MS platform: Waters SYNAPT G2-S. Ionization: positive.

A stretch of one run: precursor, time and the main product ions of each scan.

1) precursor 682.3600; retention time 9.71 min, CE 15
- x=311.299 y=100
- x=297.282 y=53
- x=89.060 y=42
- x=671.403 y=39
- x=311.289 y=34
- x=650.395 y=28
- x=460.287 y=26
- x=528.659 y=25
- x=668.576 y=25
- x=479.956 y=25
- x=651.851 y=25
- x=297.274 y=24
- x=587.987 y=23
- x=469.409 y=23

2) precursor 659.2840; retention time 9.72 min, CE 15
- x=89.060 y=100
- x=577.200 y=78
- x=492.291 y=70
- x=530.079 y=65
- x=627.593 y=62
- x=460.281 y=60
- x=468.283 y=56
- x=505.727 y=51
- x=230.135 y=51
- x=526.305 y=47
- x=534.311 y=44
- x=389.207 y=42
- x=315.174 y=40
- x=402.240 y=38

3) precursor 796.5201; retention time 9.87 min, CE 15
- x=796.520 y=100
- x=737.448 y=59
- x=738.451 y=24
- x=739.450 y=13
- x=184.074 y=7
- x=740.458 y=3
- x=613.457 y=3
- x=162.956 y=2
- x=86.097 y=2
- x=575.506 y=2
- x=575.492 y=1

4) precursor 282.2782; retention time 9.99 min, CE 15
- x=282.276 y=100
- x=134.097 y=52
- x=269.107 y=45
- x=115.056 y=42
- x=264.264 y=33
- x=107.066 y=32
- x=134.092 y=27
- x=79.057 y=26
- x=100.079 y=25
- x=68.004 y=24
- x=129.071 y=22
- x=72.090 y=18
- x=171.113 y=18
- x=72.044 y=17

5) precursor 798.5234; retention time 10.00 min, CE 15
- x=798.524 y=100
- x=738.451 y=76
- x=184.074 y=31
- x=739.454 y=30
- x=740.462 y=12
- x=796.529 y=10
- x=86.097 y=10
- x=737.461 y=9
- x=739.439 y=9
- x=576.505 y=9
- x=378.879 y=7
- x=785.479 y=7
- x=796.509 y=6
- x=752.482 y=6

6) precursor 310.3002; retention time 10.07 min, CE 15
- x=88.077 y=100
- x=119.085 y=89
- x=72.045 y=85
- x=213.205 y=64
- x=199.188 y=60
- x=206.807 y=57
- x=100.074 y=43
- x=129.109 y=43
- x=122.996 y=36
- x=270.280 y=36
- x=207.803 y=34
- x=134.104 y=30
- x=126.103 y=28
- x=234.287 y=28

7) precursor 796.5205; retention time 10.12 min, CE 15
- x=796.520 y=100
- x=737.448 y=48
- x=738.449 y=20
- x=739.450 y=11
- x=184.073 y=9
- x=738.464 y=7
- x=613.453 y=4
- x=575.500 y=3
- x=740.447 y=2
- x=86.097 y=2
- x=758.565 y=2
- x=786.212 y=2
- x=739.429 y=2
- x=421.258 y=2

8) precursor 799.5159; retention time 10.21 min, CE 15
- x=739.451 y=100
- x=799.505 y=38
- x=799.527 y=32
- x=184.075 y=32
- x=89.060 y=26
- x=797.526 y=24
- x=739.416 y=22
- x=184.070 y=21
- x=422.512 y=20
- x=371.901 y=19
- x=740.453 y=18
- x=543.994 y=16
- x=579.329 y=16
- x=554.664 y=15

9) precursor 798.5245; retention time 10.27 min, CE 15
- x=738.452 y=100
- x=798.526 y=82
- x=739.447 y=48
- x=796.516 y=14
- x=737.451 y=14
- x=739.467 y=13
- x=184.074 y=11
- x=614.457 y=8
- x=740.461 y=8
- x=576.508 y=4
- x=740.443 y=4
- x=576.496 y=4
- x=162.955 y=4
- x=585.862 y=3

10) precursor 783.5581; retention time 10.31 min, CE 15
- x=184.073 y=100
- x=723.479 y=13
- x=783.557 y=11
- x=86.097 y=10
- x=599.496 y=9
- x=599.484 y=8
- x=125.000 y=7
- x=185.077 y=6
- x=598.483 y=6
- x=781.549 y=5
- x=722.477 y=5
- x=600.500 y=3
- x=576.502 y=2
- x=724.490 y=2

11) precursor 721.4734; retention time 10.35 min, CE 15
- x=721.474 y=100
- x=597.477 y=38
- x=597.491 y=31
- x=598.482 y=31
- x=575.502 y=28
- x=715.737 y=26
- x=89.060 y=17
- x=613.641 y=17
- x=146.982 y=15
- x=576.492 y=13
- x=549.585 y=13
- x=666.472 y=13
- x=711.418 y=13
- x=306.834 y=13

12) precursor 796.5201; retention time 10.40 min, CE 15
- x=796.520 y=100
- x=737.448 y=59
- x=738.448 y=28
- x=184.072 y=9
- x=739.457 y=8
- x=739.442 y=7
- x=162.956 y=4
- x=743.287 y=4
- x=613.458 y=3
- x=608.592 y=3
- x=576.499 y=3
- x=514.799 y=3
- x=785.476 y=2
- x=640.511 y=2

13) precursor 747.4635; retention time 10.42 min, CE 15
- x=747.453 y=100
- x=747.469 y=82
- x=662.895 y=39
- x=89.059 y=36
- x=698.426 y=31
- x=532.827 y=29
- x=574.028 y=29
- x=708.465 y=27
- x=733.243 y=27
- x=658.637 y=27
- x=739.297 y=27
- x=584.010 y=24
- x=576.363 y=22
- x=60.908 y=21

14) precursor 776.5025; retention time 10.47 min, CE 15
- x=597.479 y=100
- x=765.758 y=65
- x=776.505 y=54
- x=721.470 y=53
- x=597.488 y=48
- x=693.780 y=47
- x=717.433 y=40
- x=572.059 y=37
- x=504.315 y=36
- x=608.013 y=34
- x=608.693 y=34
- x=713.702 y=33
- x=617.350 y=31
- x=697.402 y=31

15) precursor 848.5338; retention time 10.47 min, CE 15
- x=780.550 y=100
- x=781.546 y=52
- x=848.536 y=31
- x=597.487 y=25
- x=721.469 y=16
- x=598.483 y=13
- x=597.472 y=11
- x=791.493 y=8
- x=575.500 y=8
- x=722.466 y=8
- x=723.473 y=7
- x=846.982 y=6
- x=810.003 y=6
- x=790.485 y=6

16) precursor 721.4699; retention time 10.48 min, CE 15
- x=721.477 y=100
- x=651.412 y=48
- x=597.477 y=47
- x=146.983 y=37
- x=700.629 y=32
- x=635.578 y=28
- x=593.025 y=25
- x=617.399 y=24
- x=628.883 y=24
- x=598.491 y=23
- x=371.231 y=23
- x=519.311 y=23
- x=177.114 y=23
- x=257.835 y=22

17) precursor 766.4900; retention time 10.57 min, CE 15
- x=184.073 y=100
- x=766.480 y=33
- x=744.272 y=20
- x=742.491 y=20
- x=741.482 y=20
- x=753.100 y=18
- x=492.133 y=16
- x=664.414 y=16
- x=726.642 y=16
- x=739.794 y=15
- x=738.451 y=15
- x=759.566 y=15
- x=763.923 y=15
- x=597.484 y=14

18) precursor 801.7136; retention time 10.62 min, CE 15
- x=184.073 y=100
- x=548.340 y=68
- x=800.070 y=48
- x=681.268 y=48
- x=790.820 y=44
- x=723.067 y=43
- x=740.478 y=43
- x=800.005 y=39
- x=719.781 y=39
- x=799.658 y=37
- x=640.734 y=36
- x=615.941 y=36
- x=746.971 y=36
- x=749.599 y=36

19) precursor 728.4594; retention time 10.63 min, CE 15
- x=434.760 y=100
- x=668.924 y=91
- x=709.205 y=85
- x=726.649 y=79
- x=717.849 y=70
- x=478.901 y=67
- x=716.687 y=60
- x=726.156 y=58
- x=540.334 y=56
- x=635.735 y=55
- x=577.097 y=54
- x=427.919 y=53
- x=709.450 y=52
- x=254.269 y=49

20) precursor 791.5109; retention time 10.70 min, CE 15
- x=184.073 y=100
- x=774.739 y=28
- x=781.548 y=18
- x=566.356 y=16
- x=759.205 y=15
- x=747.479 y=15
- x=731.500 y=13
- x=493.557 y=13
- x=709.834 y=13
- x=133.083 y=12
- x=650.217 y=12
- x=396.227 y=12
- x=761.453 y=12
- x=782.412 y=12

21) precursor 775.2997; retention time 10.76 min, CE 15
- x=773.677 y=100
- x=689.922 y=71
- x=184.073 y=66
- x=665.434 y=60
- x=748.253 y=60
- x=735.202 y=58
- x=484.089 y=55
- x=621.924 y=53
- x=667.094 y=46
- x=753.877 y=44
- x=669.168 y=42
- x=493.967 y=40
- x=676.917 y=39
- x=552.413 y=35

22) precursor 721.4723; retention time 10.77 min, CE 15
- x=551.606 y=100
- x=709.595 y=96
- x=662.818 y=93
- x=672.405 y=92
- x=177.111 y=91
- x=597.501 y=91
- x=712.568 y=90
- x=610.885 y=88
- x=445.773 y=87
- x=651.162 y=82
- x=542.654 y=79
- x=580.569 y=79
- x=701.679 y=79
- x=671.122 y=78

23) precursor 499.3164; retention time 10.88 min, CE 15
- x=499.323 y=100
- x=499.315 y=55
- x=495.912 y=19
- x=429.906 y=18
- x=380.691 y=15
- x=364.154 y=14
- x=475.911 y=14
- x=347.259 y=13
- x=435.523 y=13
- x=434.960 y=12
- x=348.763 y=10
- x=404.988 y=10
- x=377.435 y=10
- x=149.139 y=9

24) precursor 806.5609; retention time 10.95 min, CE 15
- x=806.560 y=100
- x=623.498 y=35
- x=747.480 y=22
- x=184.072 y=20
- x=624.500 y=16
- x=749.502 y=13
- x=747.497 y=12
- x=623.508 y=11
- x=601.515 y=10
- x=381.906 y=9
- x=493.898 y=9
- x=748.494 y=8
- x=146.982 y=8
- x=665.210 y=8

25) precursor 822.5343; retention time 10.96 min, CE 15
- x=822.535 y=100
- x=763.461 y=61
- x=184.073 y=17
- x=803.346 y=17
- x=800.340 y=17
- x=745.789 y=17
- x=797.281 y=17
- x=808.123 y=15
- x=778.460 y=14
- x=786.249 y=14
- x=809.104 y=13
- x=814.376 y=13
- x=658.887 y=12
- x=782.247 y=12

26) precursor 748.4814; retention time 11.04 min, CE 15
- x=501.057 y=100
- x=723.450 y=81
- x=696.503 y=81
- x=738.961 y=69
- x=623.354 y=56
- x=738.619 y=52
- x=549.672 y=50
- x=739.276 y=50
- x=447.266 y=46
- x=184.072 y=46
- x=568.684 y=44
- x=636.385 y=44
- x=251.184 y=43
- x=684.264 y=42

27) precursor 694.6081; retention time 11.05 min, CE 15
- x=684.851 y=100
- x=548.576 y=51
- x=454.953 y=49
- x=659.424 y=47
- x=668.805 y=47
- x=595.883 y=44
- x=645.657 y=42
- x=560.593 y=41
- x=563.339 y=39
- x=682.588 y=39
- x=589.851 y=39
- x=690.140 y=39
- x=578.345 y=36
- x=329.864 y=33

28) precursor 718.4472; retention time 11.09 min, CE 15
- x=665.404 y=100
- x=718.437 y=68
- x=558.358 y=39
- x=706.606 y=39
- x=624.890 y=37
- x=704.710 y=33
- x=714.891 y=33
- x=675.611 y=29
- x=566.399 y=28
- x=513.319 y=28
- x=445.264 y=28
- x=686.933 y=27
- x=709.944 y=27
- x=459.490 y=27

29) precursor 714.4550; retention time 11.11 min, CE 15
- x=714.455 y=100
- x=710.181 y=77
- x=700.237 y=61
- x=659.410 y=56
- x=695.432 y=49
- x=685.108 y=49
- x=708.451 y=48
- x=694.956 y=46
- x=446.286 y=46
- x=691.438 y=45
- x=403.228 y=42
- x=673.746 y=42
- x=702.655 y=42
- x=535.998 y=41

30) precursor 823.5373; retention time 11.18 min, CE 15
- x=765.688 y=100
- x=764.681 y=77
- x=798.082 y=59
- x=549.706 y=58
- x=776.223 y=58
- x=788.077 y=58
- x=607.386 y=54
- x=639.517 y=52
- x=811.730 y=48
- x=763.454 y=47
- x=583.366 y=46
- x=777.989 y=46
- x=521.045 y=45
- x=782.480 y=45

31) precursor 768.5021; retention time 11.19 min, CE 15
- x=615.370 y=100
- x=184.073 y=100
- x=726.445 y=96
- x=470.300 y=88
- x=735.313 y=86
- x=524.819 y=86
- x=530.576 y=86
- x=753.478 y=86
- x=767.002 y=82
- x=755.875 y=79
- x=523.498 y=75
- x=354.223 y=74
- x=651.378 y=71
- x=740.712 y=70

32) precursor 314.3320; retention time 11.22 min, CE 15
- x=314.331 y=100
- x=130.124 y=3
- x=236.108 y=3
- x=311.320 y=3
- x=266.257 y=3

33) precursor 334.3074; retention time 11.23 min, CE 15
- x=120.091 y=100
- x=302.992 y=96
- x=200.871 y=74
- x=208.110 y=74
- x=212.203 y=68
- x=155.160 y=64
- x=268.267 y=64
- x=298.979 y=57
- x=259.711 y=55
- x=170.152 y=53
- x=278.929 y=53
- x=149.027 y=51
- x=252.894 y=49
- x=108.089 y=47

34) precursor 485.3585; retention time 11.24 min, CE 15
- x=485.357 y=100
- x=432.876 y=3
- x=296.161 y=2
- x=125.132 y=2
- x=409.356 y=2
- x=368.181 y=2
- x=441.377 y=2
- x=221.999 y=2
- x=476.680 y=1
- x=460.700 y=1
- x=322.228 y=1
- x=333.137 y=1
- x=354.108 y=1
- x=426.345 y=1

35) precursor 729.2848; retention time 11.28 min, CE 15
- x=721.444 y=100
- x=715.460 y=54
- x=670.085 y=36
- x=616.727 y=35
- x=556.410 y=33
- x=717.439 y=33
- x=184.074 y=31
- x=615.244 y=29
- x=630.571 y=28
- x=675.549 y=27
- x=677.436 y=25
- x=729.283 y=25
- x=411.488 y=23
- x=695.940 y=23

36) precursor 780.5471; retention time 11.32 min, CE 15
- x=780.543 y=100
- x=780.558 y=90
- x=597.486 y=87
- x=721.471 y=41
- x=184.074 y=30
- x=722.475 y=24
- x=721.489 y=23
- x=676.702 y=22
- x=599.493 y=21
- x=550.068 y=19
- x=626.066 y=19
- x=772.406 y=19
- x=575.500 y=19
- x=779.026 y=18

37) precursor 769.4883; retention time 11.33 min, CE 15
- x=184.073 y=100
- x=769.477 y=46
- x=622.695 y=25
- x=637.361 y=24
- x=639.659 y=23
- x=690.081 y=21
- x=763.298 y=21
- x=758.460 y=19
- x=421.504 y=19
- x=573.846 y=19
- x=769.497 y=17
- x=759.831 y=17
- x=536.830 y=16
- x=417.251 y=16

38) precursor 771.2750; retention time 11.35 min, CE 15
- x=184.072 y=100
- x=771.273 y=36
- x=764.983 y=33
- x=716.983 y=31
- x=641.395 y=30
- x=757.348 y=30
- x=746.440 y=30
- x=753.866 y=30
- x=393.245 y=30
- x=716.943 y=30
- x=700.132 y=29
- x=318.785 y=27
- x=89.061 y=26
- x=552.020 y=26

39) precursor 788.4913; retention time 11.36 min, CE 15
- x=184.074 y=100
- x=675.435 y=55
- x=184.071 y=52
- x=731.501 y=43
- x=744.070 y=43
- x=716.947 y=40
- x=694.428 y=37
- x=504.324 y=35
- x=460.228 y=34
- x=641.044 y=34
- x=544.338 y=34
- x=698.424 y=32
- x=442.028 y=32
- x=781.287 y=31

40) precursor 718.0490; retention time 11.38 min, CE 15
- x=708.949 y=100
- x=533.712 y=83
- x=706.688 y=55
- x=560.758 y=54
- x=623.910 y=51
- x=663.403 y=49
- x=371.237 y=48
- x=585.108 y=41
- x=661.733 y=41
- x=87.048 y=36
- x=133.084 y=33
- x=635.566 y=33
- x=568.379 y=31
- x=485.380 y=31

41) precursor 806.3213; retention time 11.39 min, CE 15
- x=665.608 y=100
- x=747.494 y=78
- x=623.500 y=77
- x=804.497 y=61
- x=797.652 y=58
- x=664.753 y=56
- x=184.077 y=49
- x=796.992 y=47
- x=762.897 y=43
- x=687.915 y=42
- x=708.092 y=41
- x=625.505 y=39
- x=691.069 y=39
- x=467.293 y=38

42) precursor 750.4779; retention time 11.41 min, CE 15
- x=718.423 y=100
- x=559.311 y=86
- x=593.034 y=82
- x=723.760 y=80
- x=301.127 y=69
- x=721.129 y=69
- x=687.663 y=68
- x=301.923 y=57
- x=412.300 y=57
- x=697.292 y=57
- x=342.218 y=54
- x=523.674 y=53
- x=750.487 y=51
- x=713.563 y=50

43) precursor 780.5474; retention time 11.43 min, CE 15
- x=780.541 y=100
- x=597.485 y=63
- x=184.074 y=44
- x=721.478 y=43
- x=446.273 y=42
- x=770.481 y=30
- x=721.461 y=26
- x=767.878 y=25
- x=768.948 y=25
- x=146.983 y=23
- x=658.559 y=22
- x=743.453 y=22
- x=384.075 y=20
- x=710.356 y=20

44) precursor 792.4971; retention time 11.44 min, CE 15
- x=750.617 y=100
- x=611.498 y=96
- x=184.074 y=78
- x=583.844 y=77
- x=778.501 y=76
- x=780.829 y=69
- x=775.476 y=61
- x=783.095 y=61
- x=559.976 y=58
- x=735.061 y=57
- x=468.774 y=55
- x=339.187 y=54
- x=758.073 y=52
- x=550.994 y=50

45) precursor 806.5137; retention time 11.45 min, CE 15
- x=806.519 y=100
- x=747.488 y=40
- x=623.497 y=34
- x=512.975 y=31
- x=762.133 y=26
- x=184.075 y=22
- x=747.464 y=19
- x=499.109 y=18
- x=619.405 y=16
- x=623.486 y=15
- x=219.130 y=15
- x=624.507 y=14
- x=792.267 y=14
- x=554.350 y=14

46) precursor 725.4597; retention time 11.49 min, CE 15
- x=707.261 y=100
- x=498.054 y=41
- x=533.587 y=41
- x=418.733 y=38
- x=709.047 y=37
- x=172.160 y=36
- x=711.834 y=34
- x=714.646 y=34
- x=715.788 y=33
- x=723.953 y=33
- x=464.539 y=33
- x=708.368 y=32
- x=191.127 y=31
- x=625.385 y=29

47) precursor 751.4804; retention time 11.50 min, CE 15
- x=733.877 y=100
- x=746.554 y=82
- x=621.890 y=63
- x=283.179 y=62
- x=703.436 y=61
- x=518.002 y=61
- x=729.332 y=59
- x=694.517 y=58
- x=633.978 y=58
- x=744.632 y=57
- x=92.080 y=56
- x=722.657 y=56
- x=647.973 y=55
- x=682.437 y=53

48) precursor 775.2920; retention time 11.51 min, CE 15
- x=184.072 y=100
- x=759.252 y=82
- x=765.767 y=79
- x=184.078 y=69
- x=640.390 y=67
- x=773.500 y=63
- x=271.154 y=57
- x=435.933 y=52
- x=470.949 y=52
- x=384.181 y=50
- x=773.745 y=49
- x=544.591 y=49
- x=713.322 y=48
- x=773.688 y=45

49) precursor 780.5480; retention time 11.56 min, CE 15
- x=597.484 y=100
- x=780.541 y=91
- x=613.381 y=50
- x=588.367 y=39
- x=505.964 y=29
- x=776.282 y=29
- x=778.992 y=28
- x=482.773 y=28
- x=533.337 y=27
- x=146.980 y=25
- x=759.873 y=24
- x=649.749 y=24
- x=768.086 y=24
- x=770.152 y=23

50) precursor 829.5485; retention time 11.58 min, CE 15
- x=649.519 y=100
- x=825.932 y=66
- x=773.501 y=47
- x=815.692 y=39
- x=526.084 y=37
- x=829.543 y=35
- x=809.684 y=34
- x=607.375 y=32
- x=822.358 y=32
- x=374.739 y=30
- x=508.815 y=29
- x=720.116 y=28
- x=820.926 y=28
- x=692.796 y=26

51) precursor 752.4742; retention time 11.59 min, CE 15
- x=752.475 y=100
- x=611.978 y=98
- x=662.641 y=49
- x=750.071 y=44
- x=704.245 y=34
- x=749.713 y=32
- x=749.138 y=28
- x=724.704 y=27
- x=745.125 y=27
- x=665.216 y=26
- x=281.183 y=26
- x=562.378 y=25
- x=328.205 y=23
- x=557.346 y=23

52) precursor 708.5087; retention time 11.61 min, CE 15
- x=495.264 y=100
- x=663.450 y=57
- x=496.268 y=49
- x=607.388 y=47
- x=551.328 y=46
- x=439.201 y=40
- x=664.447 y=24
- x=383.139 y=23
- x=440.205 y=20
- x=664.461 y=18
- x=552.331 y=18
- x=327.076 y=11
- x=608.401 y=10
- x=608.385 y=10

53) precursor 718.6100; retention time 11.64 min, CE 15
- x=287.179 y=100
- x=635.998 y=91
- x=184.077 y=90
- x=716.941 y=89
- x=526.826 y=83
- x=436.940 y=81
- x=540.838 y=81
- x=525.823 y=80
- x=562.831 y=76
- x=523.975 y=74
- x=606.721 y=72
- x=681.900 y=66
- x=545.567 y=63
- x=401.247 y=58

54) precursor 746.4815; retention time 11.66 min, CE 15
- x=184.072 y=100
- x=367.808 y=53
- x=566.841 y=53
- x=184.078 y=51
- x=413.902 y=38
- x=459.950 y=37
- x=734.943 y=36
- x=431.258 y=35
- x=669.837 y=35
- x=464.524 y=32
- x=577.025 y=32
- x=571.557 y=30
- x=737.465 y=30
- x=706.681 y=27

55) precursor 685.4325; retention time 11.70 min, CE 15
- x=685.433 y=100

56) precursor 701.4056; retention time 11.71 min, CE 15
- x=701.405 y=100
- x=663.450 y=3
- x=495.262 y=3
- x=184.074 y=2
- x=439.200 y=2
- x=551.328 y=2
- x=663.434 y=2
- x=607.378 y=1
- x=517.980 y=1
- x=663.464 y=1
- x=552.337 y=1
- x=654.411 y=1
- x=645.367 y=1
- x=553.666 y=1

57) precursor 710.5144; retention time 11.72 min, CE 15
- x=496.267 y=100
- x=664.454 y=99
- x=552.329 y=70
- x=608.393 y=53
- x=495.264 y=46
- x=665.458 y=35
- x=609.396 y=26
- x=440.208 y=24
- x=439.202 y=22
- x=551.327 y=19
- x=553.333 y=18
- x=383.140 y=17
- x=440.198 y=16
- x=608.380 y=16

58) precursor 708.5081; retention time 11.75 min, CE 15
- x=495.263 y=100
- x=663.450 y=68
- x=551.326 y=52
- x=607.388 y=51
- x=439.201 y=46
- x=664.453 y=33
- x=496.266 y=31
- x=608.392 y=26
- x=383.139 y=20
- x=552.329 y=19
- x=327.076 y=10
- x=440.204 y=9
- x=665.458 y=8
- x=708.506 y=8

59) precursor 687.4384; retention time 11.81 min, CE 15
- x=687.440 y=100
- x=660.688 y=5
- x=614.386 y=4
- x=622.647 y=3
- x=685.438 y=3
- x=422.423 y=3
- x=607.349 y=3
- x=584.211 y=2
- x=575.993 y=2
- x=461.268 y=2
- x=595.927 y=2
- x=640.743 y=2
- x=607.362 y=2
- x=518.313 y=2

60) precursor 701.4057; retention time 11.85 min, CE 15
- x=701.407 y=100
- x=184.074 y=7
- x=495.267 y=3
- x=654.655 y=3
- x=538.357 y=3
- x=675.674 y=2
- x=551.323 y=2
- x=607.387 y=2
- x=610.758 y=2
- x=523.331 y=2
- x=613.641 y=2
- x=424.251 y=2
- x=500.722 y=1
- x=606.385 y=1

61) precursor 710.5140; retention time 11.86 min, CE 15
- x=496.266 y=100
- x=664.454 y=94
- x=608.392 y=58
- x=552.330 y=58
- x=440.207 y=42
- x=495.261 y=33
- x=609.394 y=26
- x=665.462 y=24
- x=553.332 y=24
- x=439.200 y=23
- x=497.272 y=18
- x=495.271 y=14
- x=551.329 y=13
- x=607.387 y=12

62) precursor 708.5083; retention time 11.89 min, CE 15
- x=495.263 y=100
- x=663.449 y=72
- x=551.325 y=57
- x=607.388 y=57
- x=439.200 y=40
- x=496.266 y=34
- x=608.392 y=30
- x=664.452 y=29
- x=552.328 y=24
- x=383.139 y=14
- x=440.205 y=11
- x=708.507 y=11
- x=327.077 y=10
- x=665.459 y=8

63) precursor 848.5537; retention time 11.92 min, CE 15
- x=848.550 y=100
- x=789.478 y=72
- x=790.491 y=15
- x=184.074 y=14
- x=791.478 y=11
- x=133.084 y=9
- x=754.145 y=8
- x=651.725 y=7
- x=572.019 y=7
- x=747.477 y=6
- x=790.477 y=6
- x=582.345 y=6
- x=808.000 y=6
- x=572.687 y=6

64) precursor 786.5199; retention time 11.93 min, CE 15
- x=184.072 y=100
- x=86.096 y=35
- x=629.395 y=32
- x=759.872 y=31
- x=756.459 y=23
- x=636.398 y=19
- x=767.487 y=18
- x=783.990 y=18
- x=606.376 y=17
- x=463.881 y=17
- x=431.266 y=16
- x=402.235 y=16
- x=707.794 y=15
- x=770.974 y=15

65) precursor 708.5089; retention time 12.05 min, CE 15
- x=495.264 y=100
- x=663.452 y=89
- x=607.389 y=56
- x=439.201 y=44
- x=496.268 y=41
- x=551.330 y=38
- x=551.321 y=38
- x=608.391 y=34
- x=664.456 y=29
- x=383.143 y=20
- x=440.207 y=13
- x=552.338 y=13
- x=552.322 y=10
- x=327.077 y=9

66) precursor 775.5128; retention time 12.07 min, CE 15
- x=184.072 y=100
- x=662.001 y=58
- x=762.975 y=45
- x=555.341 y=43
- x=627.586 y=42
- x=194.149 y=30
- x=186.125 y=29
- x=86.097 y=28
- x=534.721 y=28
- x=758.991 y=27
- x=580.864 y=26
- x=340.027 y=25
- x=583.873 y=25
- x=598.033 y=25

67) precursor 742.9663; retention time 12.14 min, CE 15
- x=184.071 y=100
- x=184.075 y=70
- x=614.558 y=39
- x=729.067 y=37
- x=664.168 y=31
- x=334.197 y=26
- x=509.952 y=24
- x=690.933 y=24
- x=720.924 y=23
- x=704.468 y=22
- x=635.401 y=22
- x=712.071 y=22
- x=125.001 y=21
- x=653.068 y=21

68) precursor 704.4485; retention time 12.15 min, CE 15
- x=520.928 y=100
- x=438.847 y=95
- x=466.043 y=79
- x=517.110 y=78
- x=389.207 y=69
- x=423.849 y=59
- x=253.142 y=55
- x=546.681 y=55
- x=570.602 y=54
- x=669.117 y=53
- x=251.170 y=47
- x=517.296 y=47
- x=588.030 y=46
- x=689.409 y=46

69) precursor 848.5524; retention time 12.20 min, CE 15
- x=848.549 y=100
- x=782.562 y=65
- x=789.475 y=37
- x=789.490 y=32
- x=790.485 y=30
- x=783.575 y=17
- x=790.471 y=13
- x=791.470 y=13
- x=599.492 y=13
- x=480.273 y=10
- x=184.072 y=9
- x=545.091 y=9
- x=739.859 y=9
- x=618.405 y=8

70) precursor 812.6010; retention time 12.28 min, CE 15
- x=184.073 y=100
- x=812.606 y=16
- x=185.075 y=10
- x=186.079 y=6
- x=812.593 y=6
- x=86.097 y=5
- x=185.071 y=5
- x=125.000 y=5
- x=587.697 y=4
- x=745.467 y=3
- x=315.072 y=3
- x=185.082 y=3
- x=810.611 y=3
- x=631.470 y=2

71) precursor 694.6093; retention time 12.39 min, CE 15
- x=531.252 y=100
- x=554.330 y=85
- x=523.979 y=73
- x=147.082 y=67
- x=287.278 y=67
- x=436.929 y=67
- x=266.175 y=65
- x=512.316 y=61
- x=387.114 y=56
- x=415.320 y=52
- x=430.686 y=48
- x=553.478 y=48
- x=674.424 y=48
- x=419.233 y=47

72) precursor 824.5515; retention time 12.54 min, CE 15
- x=824.553 y=100
- x=765.488 y=40
- x=766.477 y=26
- x=767.488 y=12
- x=672.808 y=12
- x=544.635 y=8
- x=661.412 y=8
- x=767.476 y=6
- x=193.133 y=6
- x=184.072 y=6
- x=765.463 y=5
- x=763.613 y=5
- x=769.453 y=5
- x=766.656 y=5

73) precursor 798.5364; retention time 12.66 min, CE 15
- x=798.535 y=100
- x=739.463 y=56
- x=740.464 y=36
- x=739.476 y=16
- x=184.073 y=10
- x=741.466 y=8
- x=526.164 y=4
- x=577.510 y=4
- x=741.485 y=4
- x=788.083 y=4
- x=699.456 y=3
- x=682.825 y=3
- x=699.205 y=3
- x=578.520 y=3

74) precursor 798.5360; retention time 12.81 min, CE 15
- x=798.535 y=100
- x=740.462 y=26
- x=739.472 y=22
- x=739.460 y=15
- x=184.069 y=9
- x=741.474 y=6
- x=702.479 y=4
- x=571.358 y=3
- x=748.707 y=3
- x=739.440 y=3
- x=735.454 y=3
- x=577.180 y=3
- x=184.076 y=3
- x=735.602 y=3

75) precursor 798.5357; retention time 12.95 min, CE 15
- x=798.534 y=100
- x=739.458 y=25
- x=740.467 y=25
- x=739.471 y=18
- x=741.472 y=14
- x=184.072 y=9
- x=741.453 y=6
- x=464.022 y=5
- x=563.129 y=5
- x=688.990 y=4
- x=577.519 y=4
- x=701.824 y=4
- x=542.669 y=4
- x=505.319 y=4

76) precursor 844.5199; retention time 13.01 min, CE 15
- x=844.522 y=100
- x=785.447 y=48
- x=786.451 y=29
- x=787.445 y=14
- x=661.452 y=6
- x=786.434 y=5
- x=787.470 y=4
- x=788.450 y=3
- x=554.596 y=3
- x=778.523 y=2
- x=133.085 y=2
- x=454.024 y=2
- x=86.096 y=2
- x=836.718 y=2

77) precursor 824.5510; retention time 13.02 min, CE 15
- x=824.553 y=100
- x=765.475 y=57
- x=766.486 y=25
- x=645.481 y=19
- x=766.473 y=13
- x=767.477 y=10
- x=769.485 y=9
- x=510.283 y=8
- x=86.097 y=7
- x=735.440 y=6
- x=769.465 y=5
- x=746.660 y=5
- x=757.327 y=4
- x=146.980 y=4

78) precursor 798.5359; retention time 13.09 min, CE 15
- x=798.535 y=100
- x=739.464 y=48
- x=740.465 y=16
- x=184.073 y=8
- x=577.512 y=5
- x=741.455 y=4
- x=363.992 y=4
- x=615.479 y=4
- x=504.810 y=3
- x=146.982 y=3
- x=585.315 y=3
- x=745.964 y=3
- x=184.067 y=3
- x=162.956 y=3

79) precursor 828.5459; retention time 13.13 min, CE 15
- x=828.544 y=100
- x=645.482 y=83
- x=769.472 y=50
- x=646.483 y=33
- x=770.482 y=22
- x=647.487 y=10
- x=770.463 y=7
- x=146.980 y=5
- x=623.507 y=5
- x=623.491 y=4
- x=771.475 y=3
- x=624.508 y=3
- x=513.232 y=3
- x=513.244 y=2

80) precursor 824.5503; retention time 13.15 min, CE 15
- x=824.548 y=100
- x=765.485 y=23
- x=766.481 y=21
- x=765.470 y=19
- x=645.482 y=19
- x=184.072 y=18
- x=767.483 y=18
- x=767.498 y=10
- x=808.574 y=9
- x=653.408 y=8
- x=86.098 y=8
- x=609.596 y=8
- x=702.434 y=5
- x=728.123 y=5

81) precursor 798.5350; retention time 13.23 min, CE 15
- x=798.536 y=100
- x=739.462 y=52
- x=740.466 y=21
- x=184.072 y=13
- x=788.333 y=9
- x=577.517 y=9
- x=768.964 y=7
- x=741.475 y=6
- x=776.089 y=6
- x=761.040 y=6
- x=741.449 y=5
- x=786.831 y=4
- x=668.567 y=4
- x=86.098 y=4

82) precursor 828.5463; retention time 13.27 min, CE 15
- x=828.546 y=100
- x=645.481 y=83
- x=769.472 y=46
- x=646.486 y=31
- x=770.476 y=19
- x=623.501 y=8
- x=647.490 y=7
- x=771.486 y=6
- x=146.981 y=5
- x=513.236 y=5
- x=771.472 y=4
- x=624.507 y=3
- x=821.686 y=2
- x=86.097 y=2

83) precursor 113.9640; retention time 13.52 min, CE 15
- x=52.996 y=100
- x=81.006 y=65
- x=105.858 y=50
- x=93.979 y=34
- x=74.883 y=31
- x=91.980 y=29
- x=100.104 y=24
- x=51.953 y=21
- x=54.992 y=20
- x=74.088 y=20
- x=93.074 y=20
- x=111.012 y=20
- x=84.000 y=17
- x=92.044 y=17

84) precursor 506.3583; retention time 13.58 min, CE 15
- x=506.355 y=100
- x=474.696 y=14
- x=373.232 y=10
- x=447.283 y=8
- x=413.276 y=8
- x=438.103 y=6
- x=137.002 y=6
- x=181.027 y=6
- x=264.836 y=6
- x=427.819 y=6
- x=232.971 y=6
- x=393.823 y=6
- x=318.759 y=5
- x=338.186 y=5

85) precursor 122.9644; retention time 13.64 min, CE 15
- x=96.164 y=100

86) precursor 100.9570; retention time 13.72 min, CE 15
- x=82.336 y=100

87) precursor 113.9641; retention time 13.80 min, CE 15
- x=67.053 y=100
- x=77.876 y=96
- x=84.875 y=87
- x=58.932 y=73
- x=96.079 y=70

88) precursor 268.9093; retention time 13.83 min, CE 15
- x=144.869 y=100
- x=156.892 y=69
- x=155.861 y=58
- x=230.121 y=42
- x=128.874 y=35
- x=178.895 y=30
- x=153.864 y=24
- x=141.881 y=24
- x=200.877 y=24
- x=197.866 y=23
- x=123.870 y=20
- x=132.903 y=20
- x=154.177 y=19
- x=187.877 y=18

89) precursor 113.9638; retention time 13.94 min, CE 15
- x=95.077 y=100
- x=60.966 y=81
- x=86.964 y=46
- x=99.928 y=41
- x=105.855 y=38
- x=103.989 y=35
- x=66.084 y=31

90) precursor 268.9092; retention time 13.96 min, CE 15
- x=132.904 y=100
- x=148.922 y=82
- x=151.883 y=63
- x=140.872 y=60
- x=190.873 y=54
- x=196.894 y=47
- x=162.918 y=43
- x=149.908 y=42
- x=139.869 y=40
- x=174.900 y=40
- x=167.873 y=39
- x=170.864 y=39
- x=212.870 y=36
- x=191.854 y=35

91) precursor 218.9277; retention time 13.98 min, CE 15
- x=209.873 y=100
- x=132.904 y=77
- x=143.076 y=66
- x=168.925 y=62
- x=151.922 y=55
- x=217.084 y=46
- x=142.926 y=37
- x=152.868 y=33
- x=150.966 y=29
- x=203.082 y=27
- x=130.921 y=26
- x=120.950 y=23
- x=167.919 y=21
- x=116.929 y=21
